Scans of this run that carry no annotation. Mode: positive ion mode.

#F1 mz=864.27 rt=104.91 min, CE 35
- > 30 %: 355.02, 356.04, 281.05, 370.94, 372.01
- 5–30 %: 444.94, 282.03, 429.03, 266.99, 430.02

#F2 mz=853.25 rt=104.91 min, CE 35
- > 30 %: 806.80, 669.80, 767.61, 834.89, 808.27, 817.79, 647.84, 694.57, 356.03, 852.87

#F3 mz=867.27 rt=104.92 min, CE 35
- > 30 %: 354.97, 357.05, 356.01, 281.08, 816.55, 431.05, 444.97, 283.08, 370.92, 373.05

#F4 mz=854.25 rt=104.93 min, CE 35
- > 30 %: 312.49, 817.06, 835.73, 732.73, 786.57, 765.07, 818.00, 822.58, 709.77, 693.36

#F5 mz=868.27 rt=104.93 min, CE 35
- > 30 %: 357.05, 355.14, 447.04, 356.17, 283.19, 373.01, 269.02, 357.98, 281.04, 342.94

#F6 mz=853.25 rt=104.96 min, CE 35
- > 30 %: 834.50, 379.36, 356.11, 785.05, 793.17, 767.02, 835.99, 267.22, 463.41, 613.68

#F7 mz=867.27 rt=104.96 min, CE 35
- > 30 %: 355.11, 356.99, 356.04, 281.06, 370.92, 372.94, 282.04, 340.94, 266.94, 446.92

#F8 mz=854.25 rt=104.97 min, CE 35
- > 30 %: 854.60, 835.73, 758.65, 403.11, 807.60, 819.17, 570.35, 423.17, 744.52, 769.53

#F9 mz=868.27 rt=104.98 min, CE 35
- > 30 %: 357.11, 356.03, 266.94, 354.99, 359.13, 818.51, 283.05, 372.96, 431.10, 281.04

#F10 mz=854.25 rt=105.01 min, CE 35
- > 30 %: 836.33, 615.46, 793.77, 819.62, 497.48, 373.12, 342.91, 467.08, 756.18, 674.12

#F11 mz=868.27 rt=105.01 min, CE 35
- > 30 %: 357.10, 355.16, 281.03, 356.09, 818.31, 373.92, 283.12, 430.96, 358.08, 359.08

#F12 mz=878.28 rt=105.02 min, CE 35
- > 30 %: 859.88, 355.13, 547.86, 859.24, 672.91, 347.30, 832.71, 599.43, 747.45, 546.35

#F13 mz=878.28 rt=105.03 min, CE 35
- > 30 %: 829.57, 861.38, 860.64, 601.17, 631.31, 659.41, 679.57, 464.61
- 5–30 %: 355.13, 828.78

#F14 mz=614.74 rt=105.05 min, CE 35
- > 30 %: 547.24, 578.83, 441.29
- 5–30 %: 567.83

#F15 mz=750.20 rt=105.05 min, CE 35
- > 30 %: 713.33, 718.65, 404.65
- 5–30 %: 587.85

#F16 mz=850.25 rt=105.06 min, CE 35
- > 30 %: 815.53, 356.00, 341.07
- 5–30 %: 701.18, 774.16, 282.25, 325.12, 280.50, 504.23, 430.08

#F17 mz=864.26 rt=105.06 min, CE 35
- > 30 %: 355.02, 371.07, 281.02, 267.06, 429.14
- 5–30 %: 462.24, 445.19, 297.06, 325.36, 502.69

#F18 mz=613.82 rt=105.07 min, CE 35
- > 30 %: 309.02, 357.98, 421.36, 582.63, 550.45

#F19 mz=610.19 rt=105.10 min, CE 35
- > 30 %: 355.10
- 5–30 %: 266.99, 281.03, 220.99
- ≤ 5 %: 371.15

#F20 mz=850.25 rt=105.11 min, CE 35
- > 30 %: 355.05, 845.92, 850.44, 250.98, 814.59, 276.91, 688.38, 659.94
- 5–30 %: 268.98

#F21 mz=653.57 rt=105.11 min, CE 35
- > 30 %: 634.78, 383.34, 611.89, 644.94, 612.68, 606.50, 359.13, 201.05, 389.31, 401.21

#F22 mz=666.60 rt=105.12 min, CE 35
- > 30 %: 517.76, 648.36, 587.02, 604.40, 608.32, 413.26, 240.18
- 5–30 %: 344.18, 339.27, 596.39

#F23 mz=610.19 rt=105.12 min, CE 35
- > 30 %: 356.06, 355.06, 267.04
- 5–30 %: 281.14, 577.30, 268.00, 593.02, 601.32, 371.02, 372.28

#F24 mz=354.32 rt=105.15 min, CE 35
- > 30 %: 313.12
- 5–30 %: 331.17, 330.48, 295.19

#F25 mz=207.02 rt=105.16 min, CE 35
- > 30 %: 165.82
- ≤ 5 %: 183.68

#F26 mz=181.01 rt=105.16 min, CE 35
- > 30 %: 139.81

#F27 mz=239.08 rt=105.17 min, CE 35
- > 30 %: 220.97
- ≤ 5 %: 197.90, 161.00

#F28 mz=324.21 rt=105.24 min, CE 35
- > 30 %: 268.12

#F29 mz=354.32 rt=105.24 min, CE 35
- > 30 %: 313.03
- 5–30 %: 331.03, 267.04, 335.84, 295.12
- ≤ 5 %: 313.96

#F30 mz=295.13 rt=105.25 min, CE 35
- > 30 %: 165.93
- 5–30 %: 119.88, 276.94, 278.07, 254.00

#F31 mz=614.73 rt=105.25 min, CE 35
- > 30 %: 573.63, 597.08, 598.27, 550.19, 571.32, 511.23, 498.03
- 5–30 %: 508.93, 601.17, 596.10

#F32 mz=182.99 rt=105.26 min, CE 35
- > 30 %: 141.79

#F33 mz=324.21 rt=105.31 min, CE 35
- > 30 %: 268.13

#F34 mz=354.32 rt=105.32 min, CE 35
- > 30 %: 313.05, 330.89
- 5–30 %: 267.09, 326.13, 313.82, 345.47
- ≤ 5 %: 336.01, 307.99, 336.90, 344.71

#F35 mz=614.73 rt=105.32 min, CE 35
- > 30 %: 597.48, 605.89, 478.76, 592.05, 596.86, 592.73, 586.51
- 5–30 %: 457.14, 331.17, 587.13

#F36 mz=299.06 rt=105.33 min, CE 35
- > 30 %: 280.91, 289.69, 290.49, 278.24
- 5–30 %: 257.91, 270.99, 269.58, 253.26, 287.27, 259.05

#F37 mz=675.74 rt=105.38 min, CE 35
- > 30 %: 639.29, 657.32, 631.22, 263.13, 647.63, 604.07, 634.30, 652.46
- 5–30 %: 550.93, 658.47

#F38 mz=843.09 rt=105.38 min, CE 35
- > 30 %: 796.09, 825.44, 658.41, 839.94, 325.02
- 5–30 %: 762.43

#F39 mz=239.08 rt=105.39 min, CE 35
- > 30 %: 220.98
- 5–30 %: 195.01
- ≤ 5 %: 238.69, 198.04, 211.09, 222.10, 197.34

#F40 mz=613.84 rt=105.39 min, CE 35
- > 30 %: 592.42, 583.72, 541.54, 590.40, 358.16, 605.58, 523.63, 525.39, 576.94, 571.17

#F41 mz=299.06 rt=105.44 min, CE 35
- > 30 %: 280.92, 298.70, 271.01
- 5–30 %: 255.05, 290.87, 278.25, 252.98, 289.92, 266.68, 170.88

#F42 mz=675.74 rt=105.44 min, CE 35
- > 30 %: 585.82, 660.64, 666.84, 411.54, 544.11, 487.99, 634.18, 603.54
- 5–30 %: 653.76, 647.06

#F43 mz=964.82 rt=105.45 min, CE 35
- > 30 %: 852.51, 884.37, 630.07, 890.52, 502.02, 947.06

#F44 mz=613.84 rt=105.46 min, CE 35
- > 30 %: 524.20, 577.86, 592.67, 479.73, 587.72, 590.96, 562.84, 540.74, 596.04, 598.48

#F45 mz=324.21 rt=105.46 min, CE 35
- > 30 %: 269.20, 268.13, 306.82
- 5–30 %: 316.08, 307.86, 284.24, 304.95
- ≤ 5 %: 297.80, 280.92, 296.85

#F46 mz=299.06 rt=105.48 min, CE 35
- > 30 %: 281.14, 290.33, 289.54
- 5–30 %: 278.78, 253.14, 280.28, 298.72, 270.84, 262.80, 281.87

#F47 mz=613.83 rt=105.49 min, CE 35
- > 30 %: 606.97, 523.25, 604.83, 596.51, 590.44, 569.39, 523.86, 595.79, 551.87, 572.54

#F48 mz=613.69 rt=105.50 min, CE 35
- > 30 %: 523.67, 604.73, 595.45, 577.15, 529.86, 558.82, 504.76, 550.82, 571.33, 613.75

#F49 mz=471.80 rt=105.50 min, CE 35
- > 30 %: 452.91, 458.33, 463.39, 453.74, 218.16, 451.14, 444.02
- 5–30 %: 431.73, 366.55, 408.17

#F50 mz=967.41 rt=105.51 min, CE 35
- > 30 %: 909.92, 924.37, 927.91
- 5–30 %: 967.47

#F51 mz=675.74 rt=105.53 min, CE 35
- > 30 %: 594.61, 657.51, 661.47, 586.42, 666.53, 634.99, 660.12, 587.74, 662.64, 630.78

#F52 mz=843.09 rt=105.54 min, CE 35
- > 30 %: 796.07, 818.35, 825.11, 763.35, 752.59, 481.62, 712.16, 834.26, 835.17, 755.23

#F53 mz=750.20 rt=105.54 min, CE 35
- > 30 %: 731.55, 732.52, 652.00, 721.56, 737.25, 736.31, 665.29, 711.86, 670.60, 723.45

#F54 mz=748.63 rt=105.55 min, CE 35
- > 30 %: 704.40, 725.47, 263.53, 703.31, 727.46, 712.39, 740.19, 724.85, 718.23
- 5–30 %: 540.79

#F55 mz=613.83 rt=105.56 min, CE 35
- > 30 %: 585.02, 591.07, 604.43, 573.80, 523.73, 374.98, 539.91, 273.87, 497.82, 500.27

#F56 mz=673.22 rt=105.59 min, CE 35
- > 30 %: 649.83, 667.86, 639.11, 631.80, 654.89, 658.71, 637.80, 612.95, 598.54, 582.76

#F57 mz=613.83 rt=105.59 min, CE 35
- > 30 %: 595.35, 583.80, 600.16, 349.59, 603.92, 551.66, 603.17, 417.32, 596.17, 613.64

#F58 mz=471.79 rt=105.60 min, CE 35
- > 30 %: 427.33, 462.55, 441.45, 471.52, 456.98, 362.83, 213.57, 449.10, 429.64, 449.83

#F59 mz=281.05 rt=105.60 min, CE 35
- > 30 %: 264.98
- 5–30 %: 262.85, 249.00
- ≤ 5 %: 265.92

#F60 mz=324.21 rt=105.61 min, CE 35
- > 30 %: 269.16, 268.20
- 5–30 %: 306.91
- ≤ 5 %: 275.90, 283.90, 315.89, 311.93, 298.00, 280.89, 238.21

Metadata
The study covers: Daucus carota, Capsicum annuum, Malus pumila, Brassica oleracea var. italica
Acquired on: LTQ-FT (Thermo Fisher Scientific)
Sample: isolate: KDRI2022_SE62_KP012; tissue: peeled bulb; organism: Allium cepa
Study: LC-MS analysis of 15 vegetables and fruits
